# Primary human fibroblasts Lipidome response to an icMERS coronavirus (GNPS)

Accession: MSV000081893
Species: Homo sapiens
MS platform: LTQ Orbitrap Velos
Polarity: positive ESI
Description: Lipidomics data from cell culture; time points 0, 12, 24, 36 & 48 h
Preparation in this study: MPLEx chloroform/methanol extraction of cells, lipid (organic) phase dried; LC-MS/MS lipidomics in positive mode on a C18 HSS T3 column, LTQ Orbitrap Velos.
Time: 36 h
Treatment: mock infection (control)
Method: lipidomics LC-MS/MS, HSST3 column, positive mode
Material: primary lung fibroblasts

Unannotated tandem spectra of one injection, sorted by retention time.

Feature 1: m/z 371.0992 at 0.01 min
149.045[1389]
266.998[1050]
281.050[486]
285.009[10000]
299.061[922]
301.058[689]
355.069[6440]

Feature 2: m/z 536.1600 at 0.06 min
149.045[3923]
167.055[1237]
221.084[927]
223.063[969]
239.095[678]
281.051[5815]
299.062[10000]
341.017[869]
344.976[1131]
359.028[1696]
415.036[5723]
503.106[1235]

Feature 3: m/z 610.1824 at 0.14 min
149.045[1639]
167.055[458]
221.084[2468]
239.094[1644]
281.051[1338]
285.009[2722]
299.061[2146]
344.976[484]
355.069[10000]
400.985[1023]
415.036[961]
418.995[731]

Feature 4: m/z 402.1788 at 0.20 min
295.093[552]
339.133[934]
357.310[882]
361.203[425]
366.414[495]
367.223[810]
379.706[428]
383.353[706]
384.408[2661]
385.181[10000]

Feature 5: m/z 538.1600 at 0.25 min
149.045[7183]
150.043[856]
151.041[1904]
167.055[2213]
169.052[457]
221.084[939]
223.065[1149]
225.058[716]
239.094[751]
241.092[420]
281.051[4688]
282.051[1978]
283.048[5264]
299.061[7871]
300.062[3142]
301.058[10000]
328.963[559]
343.016[1108]
344.976[959]
345.977[772]
346.973[2303]
359.028[927]
360.028[573]
361.026[2035]
415.035[998]
416.036[1212]
417.034[7378]
505.106[504]

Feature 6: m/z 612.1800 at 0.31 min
149.045[2288]
151.041[455]
167.055[759]
221.084[2710]
222.084[754]
223.080[1223]
239.094[1746]
240.095[526]
241.090[815]
281.051[1084]
282.051[458]
283.048[877]
285.009[2520]
286.009[991]
287.006[2185]
299.061[1895]
300.063[821]
301.059[1532]
346.974[431]
355.069[6509]
356.070[3892]
357.067[10000]
402.982[1385]
415.036[419]
417.034[1235]
420.992[941]

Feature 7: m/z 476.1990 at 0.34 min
106.882[685]
109.063[554]
133.086[1699]
145.831[493]
149.044[8086]
152.992[529]
167.056[2039]
199.777[569]
207.031[617]
221.084[8765]
224.078[591]
225.042[10000]
239.095[5542]
279.852[572]
281.050[2198]
295.103[4954]
296.213[621]
299.061[4739]
369.121[2585]
407.180[557]
434.985[688]

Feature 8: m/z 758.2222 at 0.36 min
149.044[5645]
167.055[1593]
221.084[3469]
225.042[2566]
239.094[2549]
281.051[5234]
285.009[1135]
299.061[10000]
341.017[3088]
344.975[1603]
355.069[4304]
359.028[6655]
415.036[4463]
429.088[1714]
474.998[515]

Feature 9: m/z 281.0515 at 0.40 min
123.048[1074]
169.069[779]
175.172[667]
179.149[992]
193.123[498]
203.186[733]
217.275[624]
219.152[578]
221.234[1008]
223.080[1606]
235.205[1991]
237.121[439]
239.270[714]
245.155[2288]
253.222[458]
263.159[10000]
272.854[572]

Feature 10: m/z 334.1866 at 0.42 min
101.080[2296]
109.062[848]
111.048[630]
114.914[672]
127.056[562]
131.106[1414]
149.113[1317]
157.152[1956]
167.064[1129]
169.182[3284]
171.127[3687]
181.075[480]
187.082[1147]
194.079[468]
199.199[474]
204.130[1041]
239.280[597]
253.151[558]
257.205[681]
260.203[812]
271.157[1226]
276.325[621]
289.208[1704]
292.852[566]
298.107[1205]
299.090[1705]
316.296[3977]
317.192[10000]

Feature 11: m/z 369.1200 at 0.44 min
147.065[556]
149.045[10000]
167.055[3020]
225.043[525]
281.051[3303]
299.061[5508]
327.078[2169]
369.123[2314]

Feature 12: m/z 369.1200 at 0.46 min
146.945[1060]
281.060[10000]
309.184[597]
327.175[976]
351.217[1567]

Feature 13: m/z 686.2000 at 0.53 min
149.045[9033]
151.042[1164]
167.055[3386]
221.084[6372]
222.085[1494]
223.079[1204]
225.043[6714]
226.043[1530]
227.039[1688]
239.094[4102]
241.092[1550]
281.051[1829]
285.009[5186]
286.008[1167]
287.006[3186]
299.062[3081]
301.059[1423]
341.017[3518]
342.017[2695]
343.015[5283]
355.068[2257]
356.070[1620]
357.068[2367]
359.028[10000]
360.029[5244]
361.026[9790]
400.984[1393]
402.981[1505]

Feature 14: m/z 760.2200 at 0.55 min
149.045[6191]
151.042[1049]
167.055[2374]
221.084[4131]
225.042[3474]
239.094[2678]
281.051[5532]
282.050[2074]
283.048[2480]
299.061[10000]
300.061[3740]
301.058[4636]
341.017[2090]
342.016[1331]
343.014[2166]
355.068[3755]
356.071[1715]
357.066[3511]
359.027[5098]
360.029[2227]
361.026[4888]
415.036[3142]
416.034[2468]
417.035[5620]
429.087[2063]
430.087[1543]
431.087[2759]
505.104[1404]

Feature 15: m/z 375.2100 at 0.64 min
129.174[687]
169.843[726]
199.011[1613]
204.995[743]
246.967[989]
263.152[1635]
271.120[1224]
273.232[870]
276.760[1726]
284.300[1193]
287.166[1506]
288.994[1340]
309.011[1071]
312.327[1562]
315.060[4702]
317.134[2122]
322.210[1078]
329.310[1504]
330.962[2256]
333.403[1238]
334.160[833]
339.337[1367]
340.182[1344]
347.281[931]
357.204[10000]
358.173[9932]
359.138[6030]
366.260[760]

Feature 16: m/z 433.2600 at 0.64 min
98.984[10000]
208.953[2074]
210.949[2908]
320.918[549]

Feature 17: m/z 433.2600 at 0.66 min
208.964[401]
210.981[1273]
319.005[1561]
320.934[10000]
321.973[529]
322.936[8662]
323.957[548]
345.063[745]
371.431[549]
373.190[554]
389.171[607]
397.238[905]
398.324[573]
415.226[2871]
416.243[1602]

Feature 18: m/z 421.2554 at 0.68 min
155.032[758]
183.830[473]
251.214[648]
267.221[574]
289.311[497]
291.343[578]
315.025[683]
323.161[500]
333.342[845]
343.419[709]
349.115[453]
361.238[1674]
362.072[751]
363.289[1500]
367.411[850]
368.295[528]
376.423[1780]
377.080[1860]
379.803[1147]
385.434[1329]
386.282[768]
391.150[492]
403.151[10000]
404.233[4568]
412.005[985]

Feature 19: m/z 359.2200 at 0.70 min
95.094[634]
122.975[1082]
124.152[737]
137.043[1575]
174.126[718]
181.008[1409]
197.091[2059]
221.255[1492]
229.109[1335]
243.065[2002]
247.039[1616]
253.277[1246]
255.167[2517]
268.987[724]
271.224[2559]
277.192[664]
285.074[1212]
286.902[1196]
296.257[1307]
297.132[1337]
299.128[6216]
301.080[1671]
313.137[1135]
315.110[3496]
318.989[1100]
323.244[2710]
341.218[10000]
342.207[9912]

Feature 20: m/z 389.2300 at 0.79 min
155.110[681]
189.197[911]
197.107[703]
237.114[422]
238.068[450]
253.220[524]
257.050[862]
259.094[676]
274.059[539]
275.066[755]
279.346[1469]
289.260[1215]
297.195[444]
299.038[502]
306.317[605]
327.162[472]
329.126[1279]
331.187[1523]
332.046[549]
343.157[1749]
344.323[1049]
345.140[1472]
347.258[496]
353.113[477]
362.212[439]
371.154[10000]
372.233[6709]
381.027[1123]

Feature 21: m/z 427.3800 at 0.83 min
129.064[1426]
185.091[3293]
203.196[787]
269.194[10000]
287.229[2649]
295.248[657]
297.165[1721]
309.292[419]
315.230[7217]
323.183[466]
353.287[438]
367.124[653]
369.229[605]
409.320[1251]
410.399[408]

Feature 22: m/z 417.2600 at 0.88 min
195.117[619]
203.195[518]
209.177[539]
232.096[467]
277.186[721]
283.132[735]
287.198[1171]
289.156[750]
300.365[781]
313.179[710]
319.182[716]
329.245[3608]
330.101[519]
343.177[1686]
347.211[702]
354.137[503]
355.184[547]
357.102[3892]
358.151[1625]
359.251[716]
361.190[484]
371.262[1019]
373.222[1451]
374.226[1232]
381.363[1168]
399.153[10000]
400.307[5396]
401.180[1495]

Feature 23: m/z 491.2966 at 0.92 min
181.235[1155]
227.174[978]
309.061[1017]
323.268[1242]
333.193[1439]
341.212[781]
345.240[2166]
384.152[835]
393.241[1188]
401.279[1040]
403.098[1691]
414.283[850]
428.387[1097]
429.196[879]
430.459[898]
431.217[3547]
432.108[916]
433.183[2603]
440.886[1152]
445.347[1407]
446.947[2410]
448.174[1304]
449.195[1119]
459.383[1047]
462.929[1147]
472.563[1646]
473.416[10000]
474.343[4309]

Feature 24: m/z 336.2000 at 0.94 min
101.112[543]
115.102[468]
123.163[898]
124.103[720]
131.008[714]
139.107[1105]
149.111[2451]
165.158[784]
169.141[1561]
173.040[760]
205.132[414]
224.284[979]
227.015[486]
251.303[900]
258.299[975]
269.312[1027]
273.115[1049]
276.037[631]
276.950[1206]
280.823[757]
294.190[819]
295.067[3101]
300.314[677]
301.241[3184]
307.997[1616]
317.039[456]
318.204[5898]
319.181[10000]

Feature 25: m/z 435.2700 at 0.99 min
123.102[566]
151.094[454]
202.925[602]
211.038[1071]
239.172[564]
277.130[490]
307.133[484]
315.164[431]
321.048[3149]
323.022[10000]
324.073[1274]
324.996[2878]
335.208[930]
345.147[662]
354.326[563]
359.223[1503]
373.137[625]
375.158[3064]
376.124[428]
377.338[1259]
389.312[618]
391.113[1155]
392.264[646]
399.446[1362]
403.326[537]
404.127[790]
417.203[9604]
418.170[1849]

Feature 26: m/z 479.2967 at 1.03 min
153.129[656]
191.160[764]
233.098[526]
235.067[425]
261.149[502]
309.278[829]
334.276[540]
349.057[457]
365.298[434]
370.233[759]
371.134[514]
372.404[1628]
379.330[1176]
389.194[1409]
393.270[462]
402.376[497]
414.344[461]
416.789[434]
419.118[1848]
421.210[2546]
423.284[645]
433.263[527]
435.226[1503]
436.361[449]
447.348[514]
460.673[1035]
461.455[7954]
462.216[10000]

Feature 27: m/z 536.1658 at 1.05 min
149.045[5044]
167.055[1619]
221.084[944]
223.063[951]
239.094[682]
281.051[5889]
299.061[10000]
326.965[418]
341.018[798]
344.976[1946]
359.028[1653]
415.036[4612]

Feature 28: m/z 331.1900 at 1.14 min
169.041[1025]
175.002[475]
177.007[1669]
178.174[439]
191.244[1050]
193.213[564]
202.060[795]
209.192[1487]
215.227[955]
233.083[1029]
243.147[715]
244.107[801]
253.069[6011]
254.241[941]
255.079[3970]
257.294[1346]
269.848[603]
271.253[2734]
272.100[918]
273.160[1847]
278.256[847]
286.931[1311]
290.073[800]
295.188[479]
296.111[1088]
311.331[570]
313.157[10000]
314.214[4814]

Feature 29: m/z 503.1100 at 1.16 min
221.264[1208]
281.044[10000]
283.107[552]
295.153[776]
299.185[633]
341.119[1967]
371.314[640]
385.214[418]
401.219[404]
405.015[513]
415.155[3206]
417.136[742]
421.348[568]
429.200[401]
443.164[1484]
459.122[1117]
460.235[606]
467.189[405]
468.198[560]
484.592[691]
485.307[4717]
486.259[502]

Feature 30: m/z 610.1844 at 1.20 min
149.045[1523]
167.055[484]
221.084[2207]
239.094[1628]
281.051[1249]
285.009[2615]
299.061[2134]
344.976[469]
355.069[10000]
400.984[1016]
415.036[957]
418.995[768]
